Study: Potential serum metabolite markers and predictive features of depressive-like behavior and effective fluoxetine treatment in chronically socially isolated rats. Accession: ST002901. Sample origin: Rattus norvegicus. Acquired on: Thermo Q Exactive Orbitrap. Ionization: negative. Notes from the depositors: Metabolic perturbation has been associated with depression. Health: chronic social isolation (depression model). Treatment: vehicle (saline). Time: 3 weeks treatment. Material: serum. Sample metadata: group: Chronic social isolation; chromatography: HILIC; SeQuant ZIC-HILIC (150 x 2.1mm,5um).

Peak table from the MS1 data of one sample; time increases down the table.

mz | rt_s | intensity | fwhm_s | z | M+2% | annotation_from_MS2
167.0219 | 536 | 5.6e7 | 13 | 1 | - |
747.5659 | 536 | 6.9e6 | 13 | 1 | 12 |
256.0939 | 536 | 3.7e6 | 10 | - | - |
302.0991 | 536 | 1.6e6 | 10 | - | - |
201.1251 | 536 | 1.1e6 | 13 | 1 | - |
745.5501 | 536 | 8.7e5 | 13 | 1 | - | C39H77N2O6P [M+HCOO]-
168.0193 | 536 | 7.2e5 | 13 | - | - |
203.0833 | 540 | 3.3e7 | 10 | 1 | - |
224.0238 | 540 | 1.2e7 | 13 | - | - |
170.9978 | 540 | 2.4e6 | 13 | - | - |
116.0519 | 540 | 2.3e6 | 10 | - | - |
253.1194 | 540 | 1.3e6 | 10 | - | - |
516.2669 | 540 | 1.1e6 | 16 | - | - |
588.3313 | 546 | 3.5e7 | 13 | 1 | 6 | LPC 20:4, C28H50NO7P [M+HCOO]-
568.3627 | 546 | 3.0e7 | 13 | 1 | 6 | LPC 18:0, C26H54NO7P [M+HCOO]-
181.0726 | 546 | 4.3e6 | 13 | 1 | - |
612.3309 | 546 | 2.4e6 | 10 | 1 | - |
63.1534 | 546 | 1.6e6 | 10 | - | - |
594.3774 | 546 | 1.4e6 | 10 | - | - | LPC 20:1, C28H56NO7P [M+HCOO]-
528.3089 | 546 | 1.3e6 | 13 | - | - |
592.3620 | 546 | 1.2e6 | 13 | 1 | - | LPC 20:2, C28H54NO7P [M+HCOO]-
508.3402 | 546 | 1.1e6 | 13 | 1 | - | C25H51NO7P-
582.3779 | 546 | 9.9e5 | 13 | 1 | - | LPC 19:0, C27H56NO7P [M+HCOO]-
227.0777 | 546 | 9.4e5 | 13 | - | - |
614.3470 | 546 | 9.1e5 | 10 | - | - |
62.9294 | 546 | 5.7e5 | 13 | - | - |
564.3311 | 550 | 2.1e7 | 17 | 1 | - | LPC 18:2, C26H50NO7P [M+HCOO]-
566.3469 | 550 | 1.2e7 | 17 | 1 | - | LPC 18:1, C26H52NO7P [M+HCOO]-
554.3461 | 550 | 1.8e6 | 13 | 1 | - |
540.3311 | 553 | 7.8e7 | 13 | 1 | 5 | LPC 16:0, C24H50NO7P [M+HCOO]-
62.7054 | 553 | 1.1e6 | 17 | - | - |
504.3091 | 553 | 9.9e5 | 17 | 1 | - | C25H47NO7P-
584.3568 | 553 | 7.3e5 | 13 | 1 | - |
530.3020 | 556 | 2.9e7 | 17 | 1 | 31 |
480.3095 | 556 | 6.0e6 | 13 | 1 | 4 | C23H47NO7P-
554.3017 | 556 | 4.1e6 | 17 | 1 | 26 |
526.3149 | 556 | 2.3e6 | 13 | 1 | - |
538.3147 | 556 | 2.1e6 | 17 | 1 | - |
148.0449 | 556 | 1.7e6 | 13 | - | - |
516.2860 | 560 | 1.7e6 | 13 | 1 | - |
512.2989 | 560 | 1.7e6 | 13 | 1 | 5 | LPC 14:0, C22H46NO7P [M+HCOO]-
558.3330 | 560 | 1.3e6 | 20 | 1 | 37 |
528.2862 | 560 | 1.2e6 | 13 | 1 | - |
175.0256 | 560 | 7.8e5 | 17 | 1 | - |
710.3661 | 560 | 6.3e5 | 16 | 1 | 26 |
556.3177 | 560 | 6.2e5 | 17 | 1 | 25 |
160.8430 | 563 | 1.1e7 | 10 | - | - |
217.0484 | 563 | 4.6e6 | 13 | 1 | - |
502.2705 | 563 | 2.9e6 | 10 | - | - | C22H46NO7P [M+Cl]-
255.8222 | 563 | 1.1e6 | 10 | - | - |
257.8193 | 563 | 1.1e6 | 10 | - | - |
197.8086 | 566 | 1.7e7 | 33 | 1 | 45 |
195.8116 | 566 | 1.4e7 | 33 | 1 | - |
516.3220 | 566 | 2.1e6 | 10 | - | - |
201.8028 | 566 | 1.6e6 | 36 | - | - |
87.0093 | 566 | 1.5e6 | 20 | - | - |
269.1254 | 566 | 1.3e6 | 10 | - | - | C11H17N4O4-
91.0043 | 566 | 1.3e6 | 39 | - | - |
497.0758 | 566 | 1.2e6 | 13 | 1 | - |
193.8162 | 566 | 8.2e5 | 17 | - | - |
248.0342 | 566 | 5.9e5 | 16 | - | - |
215.0173 | 569 | 5.5e5 | 20 | - | - |
215.0335 | 573 | 4.1e8 | 16 | 1 | 32 |
225.0620 | 573 | 3.9e7 | 13 | 1 | 1 |
179.0570 | 573 | 3.3e7 | 13 | 1 | - |
71.0139 | 573 | 3.7e6 | 13 | - | - |
113.0258 | 573 | 3.7e6 | 13 | 1 | - |
161.0465 | 573 | 3.6e6 | 16 | 1 | - |
395.0960 | 573 | 3.6e6 | 13 | 1 | 33 |
119.0362 | 573 | 3.4e6 | 13 | 1 | - |
101.0254 | 573 | 2.6e6 | 13 | 1 | - |
143.0360 | 573 | 1.8e6 | 13 | - | - |
217.0193 | 573 | 8.7e5 | 20 | - | - |
217.0215 | 573 | 8.6e5 | 16 | - | - |
269.0877 | 573 | 7.2e5 | 13 | - | - |
131.0361 | 573 | 7.1e5 | 13 | - | - |
89.0250 | 576 | 4.4e7 | 20 | 1 | 1 |
165.0347 | 576 | 1.7e6 | 10 | - | - |
289.0692 | 576 | 5.9e5 | 13 | - | - |
160.8430 | 579 | 1.9e7 | 20 | 1 | 95 |
259.1296 | 579 | 1.7e6 | 13 | 1 | - |
135.0311 | 579 | 1.5e6 | 13 | - | - |
92.9287 | 579 | 1.0e6 | 23 | - | - |
92.0351 | 579 | 7.8e5 | 75 | - | - |
94.9258 | 579 | 6.5e5 | 23 | - | - |
132.8690 | 579 | 6.4e5 | 19 | - | - |
89.0250 | 582 | 4.7e7 | 36 | 1 | - |
164.8370 | 582 | 5.8e6 | 26 | 1 | 8 |
245.0433 | 582 | 3.2e6 | 13 | 1 | 34 |
262.0134 | 582 | 2.0e6 | 16 | 2 | - |
152.0494 | 582 | 1.8e6 | 13 | - | - |
525.0342 | 582 | 1.6e6 | 16 | 1 | - |
158.8477 | 582 | 1.2e6 | 36 | - | - |
222.9815 | 582 | 1.1e6 | 13 | - | - |
116.0730 | 582 | 6.5e5 | 13 | - | - |
154.0465 | 582 | 5.8e5 | 13 | - | - |
134.8959 | 586 | 1.5e6 | 19 | - | - |
80.9752 | 586 | 7.1e5 | 19 | - | - |
71.0139 | 592 | 1.7e6 | 13 | - | - |
257.8193 | 592 | 1.7e6 | 13 | - | - |
255.8222 | 592 | 1.6e6 | 13 | - | - |
245.1142 | 592 | 7.8e5 | 13 | - | - | C10H17N2O5-
139.9857 | 595 | 2.4e6 | 10 | - | - |
91.0043 | 595 | 1.4e6 | 19 | - | - |
175.0256 | 599 | 7.7e5 | 35 | 1 | - |
297.1454 | 602 | 6.7e6 | 9 | - | - |
135.0311 | 602 | 2.4e6 | 13 | - | - |
152.0494 | 602 | 6.4e5 | 13 | - | - |
180.0674 | 605 | 3.2e7 | 9 | 1 | 1 |
360.1301 | 605 | 2.7e7 | 9 | 1 | - |
71.0139 | 605 | 1.6e7 | 9 | 1 | - |
162.0782 | 605 | 7.6e6 | 13 | 1 | - |
190.0946 | 605 | 3.9e6 | 9 | - | - |
370.1570 | 605 | 3.2e6 | 13 | - | - |
85.0299 | 605 | 1.6e6 | 9 | 1 | - |
91.0043 | 605 | 1.5e6 | 10 | - | - |
342.1404 | 605 | 1.0e6 | 13 | - | - |
75.0089 | 605 | 6.7e5 | 13 | - | - |
89.0223 | 605 | 6.0e5 | 16 | - | - |
225.0621 | 608 | 2.4e8 | 13 | 1 | 2 |
179.0570 | 608 | 1.7e8 | 13 | 1 | 1 |
89.0250 | 608 | 7.6e7 | 26 | 1 | 1 |
113.0259 | 608 | 2.1e7 | 13 | 1 | - |
161.0466 | 608 | 2.0e7 | 13 | 1 | 3 |
119.0363 | 608 | 1.9e7 | 13 | 1 | 1 |
101.0255 | 608 | 1.3e7 | 13 | 1 | - |
143.0361 | 608 | 1.0e7 | 13 | 1 | - |
269.0877 | 608 | 5.4e6 | 16 | 1 | 2 |
149.0465 | 608 | 4.1e6 | 22 | 1 | - |
131.0362 | 608 | 4.0e6 | 13 | 1 | - |
359.1195 | 608 | 2.4e6 | 13 | - | - |
182.0467 | 608 | 1.6e6 | 13 | - | - |
405.1248 | 608 | 1.2e6 | 13 | - | - |
95.0147 | 608 | 8.9e5 | 13 | - | - |
125.0256 | 608 | 8.8e5 | 13 | - | - |
165.0413 | 608 | 8.0e5 | 13 | - | - |
87.0093 | 611 | 4.4e6 | 29 | 1 | 3 |
61.9882 | 611 | 1.5e6 | 22 | - | - |
242.0521 | 611 | 1.4e6 | 26 | 1 | - |
294.1192 | 611 | 1.1e6 | 13 | - | - | C11H20NO8-
177.0413 | 611 | 6.3e5 | 36 | - | - |
223.0463 | 611 | 5.4e5 | 32 | 1 | 52 |
112.9870 | 614 | 2.0e6 | 52 | - | - |
91.0044 | 614 | 1.6e6 | 13 | - | - |
275.0538 | 614 | 1.5e6 | 13 | - | - |
105.0205 | 614 | 1.4e6 | 16 | - | - |
207.0515 | 614 | 1.2e6 | 39 | 1 | - |
114.0573 | 614 | 9.9e5 | 10 | - | - |
92.0352 | 614 | 9.6e5 | 29 | - | - |
75.0090 | 614 | 9.0e5 | 20 | - | - |
212.0241 | 614 | 8.5e5 | 13 | - | - |
239.0774 | 614 | 6.6e5 | 16 | - | - |
126.9372 | 614 | 6.0e5 | 72 | - | - |
89.0250 | 618 | 4.4e7 | 16 | - | - |
135.0312 | 618 | 1.0e7 | 33 | - | - |
133.0155 | 618 | 1.8e6 | 16 | 1 | - |
147.0310 | 618 | 6.1e5 | 32 | 1 | 2 | C5H7O5-
61.9883 | 621 | 1.3e6 | 23 | - | - |
162.8401 | 621 | 7.9e5 | 16 | - | - |
160.8430 | 621 | 7.8e5 | 16 | - | - |
231.9319 | 628 | 1.6e6 | 23 | - | - |
92.0351 | 628 | 8.9e5 | 46 | - | - |
89.0250 | 631 | 4.9e7 | 46 | 1 | - |
100.9347 | 631 | 1.8e6 | 17 | - | - |
115.9221 | 631 | 1.2e6 | 13 | - | - |
144.9246 | 631 | 1.2e6 | 17 | - | - |
116.9299 | 631 | 1.1e6 | 17 | - | - |
134.8960 | 631 | 1.1e6 | 13 | - | - |
243.9681 | 634 | 1.3e6 | 17 | - | - |
75.0089 | 634 | 7.2e5 | 13 | 1 | 2 |
206.1039 | 644 | 3.4e6 | 10 | 1 | 1 |
128.9609 | 647 | 9.9e7 | 17 | 1 | 7 |
212.9215 | 647 | 6.8e6 | 17 | 1 | 16 |
91.0043 | 647 | 2.3e6 | 40 | - | - |
172.9865 | 647 | 1.2e6 | 17 | 1 | 6 |
146.0833 | 647 | 7.7e5 | 13 | - | - |
457.9873 | 647 | 7.4e5 | 13 | - | - |
290.0646 | 647 | 6.3e5 | 13 | - | - |
541.9485 | 647 | 5.5e5 | 13 | - | - |
296.8822 | 651 | 1.4e7 | 17 | 1 | 21 |
380.8437 | 651 | 1.2e7 | 13 | 1 | 28 |
464.8048 | 651 | 8.6e6 | 13 | 1 | 35 |
548.7660 | 651 | 6.7e6 | 10 | 1 | 40 |
632.7281 | 651 | 4.1e6 | 10 | 1 | 54 |
716.6897 | 651 | 2.7e6 | 10 | - | - |
800.6512 | 651 | 1.7e6 | 10 | 1 | 68 |
718.6878 | 651 | 1.6e6 | 10 | - | - |
128.9557 | 651 | 7.1e5 | 13 | - | - |
128.9659 | 651 | 6.8e5 | 17 | - | - |
552.7621 | 651 | 5.7e5 | 10 | - | - |
92.0351 | 667 | 8.8e5 | 23 | - | - |
75.0089 | 667 | 5.8e5 | 30 | - | - |
124.0087 | 671 | 1.7e8 | 13 | 1 | 1 |
249.0222 | 671 | 1.1e7 | 13 | - | - |
125.0080 | 671 | 1.4e6 | 13 | - | - |
79.9577 | 671 | 1.2e6 | 10 | - | - |
271.0039 | 671 | 1.2e6 | 13 | - | - |
191.9956 | 671 | 5.8e5 | 13 | - | - |
286.9778 | 671 | 5.8e5 | 13 | - | - |
125.0057 | 671 | 5.5e5 | 13 | - | - |
130.0521 | 674 | 2.9e6 | 10 | 1 | - |
217.1197 | 674 | 1.8e6 | 13 | - | - |
133.0154 | 674 | 1.3e6 | 16 | 1 | - |
231.9318 | 674 | 7.4e5 | 16 | - | - |
147.0310 | 674 | 5.4e5 | 13 | - | - | C5H7O5-
118.0524 | 677 | 1.2e8 | 10 | 1 | - |
89.0250 | 677 | 4.4e7 | 55 | 1 | - |
135.0312 | 677 | 1.6e7 | 13 | 1 | 1 |
74.0249 | 677 | 7.5e6 | 10 | - | - |
123.0627 | 677 | 4.2e6 | 10 | - | - |
165.0413 | 677 | 3.0e6 | 13 | 1 | - |
87.0093 | 677 | 1.6e6 | 36 | - | - |
149.0465 | 677 | 1.1e6 | 13 | 1 | - |
387.1144 | 677 | 8.7e5 | 10 | - | - |
265.0473 | 677 | 7.2e5 | 16 | - | - |
61.9882 | 677 | 6.5e5 | 10 | - | - |
225.0620 | 680 | 2.6e6 | 13 | 1 | - |
91.0043 | 680 | 1.9e6 | 33 | - | - |
130.0634 | 684 | 1.5e7 | 13 | - | - |
198.0503 | 684 | 1.2e7 | 10 | - | - |
173.0939 | 684 | 5.3e6 | 13 | 1 | - |
186.0391 | 684 | 4.2e6 | 13 | - | - |
112.9871 | 690 | 1.7e8 | 33 | 1 | 1 |
316.9479 | 690 | 4.8e7 | 29 | 1 | 2 |
248.9606 | 690 | 4.4e7 | 29 | 1 | 1 |
384.9356 | 690 | 4.1e7 | 29 | 1 | 2 |
452.9231 | 690 | 3.8e7 | 29 | 1 | 3 |
180.9740 | 690 | 3.0e7 | 33 | 1 | 1 |
724.8732 | 690 | 2.1e7 | 16 | 1 | 3 |
691.3811 | 690 | 1.9e6 | 16 | 2 | - |
759.3687 | 690 | 1.8e6 | 13 | 1 | - |
793.3624 | 690 | 1.6e6 | 16 | 2 | - |
623.3935 | 690 | 1.4e6 | 16 | 2 | - |
827.3557 | 690 | 9.2e5 | 16 | 1 | - |
466.9382 | 690 | 8.6e5 | 26 | 1 | - |
80.5443 | 690 | 8.4e5 | 13 | - | - |
765.8742 | 690 | 6.8e5 | 16 | - | - |
731.8809 | 690 | 6.7e5 | 16 | 1 | - |
697.8867 | 690 | 6.2e5 | 16 | 1 | - |
861.3496 | 690 | 6.1e5 | 13 | 2 | - |
738.8886 | 690 | 5.4e5 | 23 | 1 | - |
520.9102 | 693 | 3.1e7 | 29 | 1 | 3 |
588.8980 | 693 | 3.0e7 | 26 | 1 | 4 |
656.8857 | 693 | 2.4e7 | 26 | 1 | 3 |
792.8607 | 693 | 1.3e7 | 16 | 1 | 4 |
690.8795 | 693 | 7.5e6 | 16 | 1 | - |
758.8670 | 693 | 6.9e6 | 16 | 1 | - |
622.8918 | 693 | 6.0e6 | 16 | 1 | - |
860.8482 | 693 | 4.5e6 | 16 | 1 | 4 |
826.8543 | 693 | 2.9e6 | 13 | 1 | - |
725.3747 | 693 | 2.2e6 | 16 | 2 | - |
657.3871 | 693 | 1.9e6 | 16 | 1 | - |
65.4352 | 693 | 1.6e6 | 16 | - | - |
112.9826 | 693 | 1.3e6 | 16 | - | - |
112.9904 | 693 | 9.7e5 | 33 | - | - |
602.9134 | 693 | 9.7e5 | 26 | 1 | - |
534.9255 | 693 | 9.2e5 | 26 | 1 | - |
670.9012 | 693 | 7.1e5 | 20 | 1 | - |
589.3993 | 693 | 7.0e5 | 16 | - | - |
398.9509 | 693 | 6.8e5 | 29 | 1 | - |
663.8929 | 693 | 6.4e5 | 16 | - | - |
554.9039 | 693 | 5.9e5 | 23 | - | - |
330.9635 | 693 | 5.5e5 | 26 | - | - |
157.0128 | 697 | 2.0e6 | 42 | 1 | - |
112.9828 | 700 | 1.2e6 | 13 | - | - |
146.0470 | 703 | 9.7e6 | 13 | 1 | - |
236.0155 | 703 | 8.0e6 | 13 | - | - |
304.0026 | 703 | 4.9e6 | 13 | - | - |
371.9900 | 703 | 3.8e6 | 13 | - | - |
168.0287 | 703 | 3.6e6 | 13 | - | - |
214.0339 | 703 | 3.1e6 | 13 | - | - |
439.9774 | 703 | 3.0e6 | 13 | - | - |
507.9646 | 703 | 2.7e6 | 13 | - | - |
575.9524 | 703 | 2.3e6 | 13 | - | - |
643.9403 | 703 | 2.3e6 | 13 | - | - |
91.0043 | 703 | 2.2e6 | 13 | - | - |
711.9275 | 703 | 1.7e6 | 10 | - | - |
779.9150 | 703 | 1.4e6 | 13 | - | - |
718.4004 | 703 | 1.3e6 | 10 | - | - |
752.3944 | 703 | 1.0e6 | 10 | - | - |
650.4131 | 703 | 9.6e5 | 10 | - | - |
128.0366 | 703 | 8.8e5 | 13 | - | - |
847.9034 | 703 | 6.5e5 | 10 | - | - |
112.9924 | 703 | 5.4e5 | 36 | - | - |
112.9831 | 710 | 8.6e5 | 26 | - | - |
417.0115 | 716 | 4.2e6 | 10 | 1 | - |
225.0621 | 716 | 4.0e6 | 13 | 1 | 2 |
484.9988 | 716 | 3.3e6 | 10 | 1 | - |
688.9621 | 716 | 1.3e6 | 16 | - | - |
179.0570 | 716 | 1.3e6 | 23 | 1 | - |
145.0630 | 719 | 1.4e8 | 10 | 1 | 1 |
213.0499 | 719 | 4.4e7 | 13 | 1 | 1 |
89.0250 | 719 | 3.6e7 | 13 | - | - |
313.1130 | 719 | 1.8e7 | 10 | - | - |
127.0526 | 719 | 1.2e7 | 10 | 1 | - |
281.0366 | 719 | 1.0e7 | 13 | 1 | - |
146.0663 | 719 | 7.9e6 | 10 | 1 | - |
128.0366 | 719 | 6.6e6 | 10 | 1 | - |
349.0240 | 719 | 6.1e6 | 13 | 1 | - |
91.0043 | 719 | 1.9e6 | 23 | - | - |
146.0602 | 719 | 1.1e6 | 10 | - | - |
92.0352 | 719 | 8.8e5 | 20 | - | - |
164.0397 | 723 | 2.5e6 | 10 | - | - |
257.0757 | 723 | 1.1e6 | 13 | - | - |
145.0567 | 723 | 9.1e5 | 16 | - | - |
75.0089 | 723 | 7.0e5 | 52 | - | - |
104.0354 | 726 | 1.1e6 | 13 | - | - |
232.0263 | 726 | 8.3e5 | 13 | 1 | - |
131.0474 | 733 | 2.1e7 | 13 | 1 | 1 |
172.0237 | 733 | 5.9e6 | 13 | 1 | - |
231.0601 | 733 | 5.4e6 | 13 | - | - |
74.0249 | 733 | 3.3e6 | 13 | - | - |
135.0311 | 733 | 2.3e6 | 16 | 1 | - |
108.0436 | 733 | 1.8e6 | 10 | - | - |
91.0043 | 733 | 1.7e6 | 23 | - | - |
188.1048 | 733 | 1.7e6 | 10 | - | - |
87.0093 | 733 | 1.5e6 | 30 | - | - |
199.0343 | 733 | 1.3e6 | 13 | - | - |
165.0412 | 733 | 1.3e6 | 20 | 1 | - |
114.0209 | 733 | 9.1e5 | 13 | 1 | - |
145.0993 | 733 | 7.3e5 | 10 | - | - |
193.0359 | 733 | 5.9e5 | 20 | 1 | - |
89.0250 | 736 | 3.8e7 | 20 | - | - |
104.0364 | 736 | 3.7e7 | 13 | 1 | 1 |
92.0351 | 736 | 9.9e5 | 20 | - | - |
148.0627 | 736 | 6.4e5 | 10 | - | - |
132.0314 | 739 | 5.5e6 | 13 | 1 | 1 |
137.0418 | 739 | 9.2e5 | 13 | - | - |
203.0681 | 759 | 1.8e6 | 13 | 1 | - |
185.0575 | 759 | 5.8e5 | 13 | 1 | - |
89.0250 | 763 | 3.6e7 | 23 | 1 | - |
91.0043 | 763 | 1.9e6 | 23 | - | - |
131.0838 | 766 | 3.9e7 | 13 | 1 | - |
174.0892 | 766 | 3.2e7 | 13 | 1 | 1 |
349.1839 | 766 | 3.3e6 | 13 | - | - |
195.0516 | 766 | 2.0e6 | 16 | 1 | 1 |
242.0761 | 766 | 1.6e6 | 13 | 1 | - |
87.0094 | 766 | 1.3e6 | 27 | - | - |
371.1657 | 766 | 1.0e6 | 13 | - | - |
92.0351 | 766 | 9.5e5 | 30 | - | - |
91.0043 | 772 | 1.9e6 | 30 | - | - |
89.0250 | 776 | 3.7e7 | 23 | - | - |
87.0094 | 779 | 1.2e6 | 66 | - | - |
274.1044 | 782 | 1.6e6 | 13 | 1 | - | C10H16N3O6-
214.0492 | 782 | 1.6e6 | 13 | 1 | - | C5H13NO6P-
253.0502 | 802 | 2.4e6 | 13 | 1 | 4 |
91.0043 | 802 | 1.6e6 | 20 | - | - |
92.0351 | 802 | 9.0e5 | 37 | - | - |
89.0251 | 806 | 3.2e7 | 17 | - | - |
91.0043 | 816 | 1.6e6 | 23 | - | - |
90.0283 | 819 | 1.1e6 | 23 | - | - |
89.0250 | 832 | 3.3e7 | 33 | - | - |
92.0351 | 835 | 1.0e6 | 33 | - | - |
302.1011 | 839 | 1.3e7 | 17 | 1 | 2 | C9H21NO8P-
242.0803 | 839 | 4.3e6 | 17 | 1 | 1 |
91.0043 | 839 | 1.9e6 | 23 | - | - |
89.0250 | 842 | 3.4e7 | 20 | 1 | 1 |
87.0094 | 845 | 1.2e6 | 30 | - | - |
87.0094 | 852 | 1.2e6 | 23 | - | - |
89.0250 | 859 | 3.1e7 | 43 | - | - |
91.0043 | 862 | 1.9e6 | 20 | - | - |
90.0284 | 869 | 1.1e6 | 37 | - | - |
87.0094 | 872 | 1.2e6 | 23 | - | - |
92.0351 | 872 | 9.7e5 | 56 | - | - |
91.0043 | 878 | 1.6e6 | 13 | - | - |
89.0251 | 898 | 3.1e7 | 13 | 1 | - |
91.0043 | 898 | 1.8e6 | 40 | - | - |
61.9883 | 908 | 5.7e5 | 33 | - | - |
158.9795 | 918 | 9.4e5 | 60 | 1 | 14 |
89.0250 | 922 | 3.1e7 | 20 | - | - |
87.0094 | 922 | 1.2e6 | 33 | - | - |
186.1255 | 922 | 7.8e5 | 13 | 1 | - |
91.0043 | 925 | 1.9e6 | 16 | - | - |
235.9263 | 945 | 6.7e5 | 13 | - | - |
160.8430 | 948 | 1.3e6 | 16 | 1 | 94 |
187.8617 | 948 | 5.5e5 | 13 | 1 | 58 |
90.0284 | 951 | 1.0e6 | 23 | - | - |
61.9882 | 955 | 7.2e5 | 33 | - | - |
154.0633 | 968 | 4.5e7 | 16 | 1 | - |
110.0736 | 968 | 5.8e5 | 13 | 1 | - |
89.0250 | 971 | 3.5e7 | 33 | 1 | - |
163.0744 | 971 | 7.9e6 | 13 | - | - |
91.0043 | 971 | 3.0e6 | 43 | - | - |
87.0093 | 971 | 1.3e6 | 36 | - | - |
92.0351 | 971 | 1.1e6 | 53 | - | - |
309.1315 | 971 | 8.6e5 | 16 | 1 | - |
110.0736 | 971 | 6.1e5 | 10 | 1 | - |
173.1052 | 991 | 4.9e7 | 13 | 1 | - |
131.0838 | 991 | 1.6e7 | 13 | 1 | - |
183.1133 | 991 | 2.1e6 | 13 | - | - |
347.2159 | 991 | 1.3e6 | 13 | 1 | - |
87.0094 | 991 | 1.2e6 | 23 | - | - |
156.0790 | 991 | 1.1e6 | 13 | 1 | - |
219.1102 | 991 | 1.0e6 | 13 | 1 | - |
393.2214 | 991 | 7.8e5 | 13 | 1 | - |
567.3331 | 991 | 6.9e5 | 13 | 1 | - |
174.1026 | 991 | 6.7e5 | 13 | 1 | - |
241.0921 | 991 | 6.1e5 | 16 | 1 | - |
168.0788 | 998 | 6.0e6 | 13 | 1 | - |
90.0284 | 1004 | 1.1e6 | 23 | - | - |
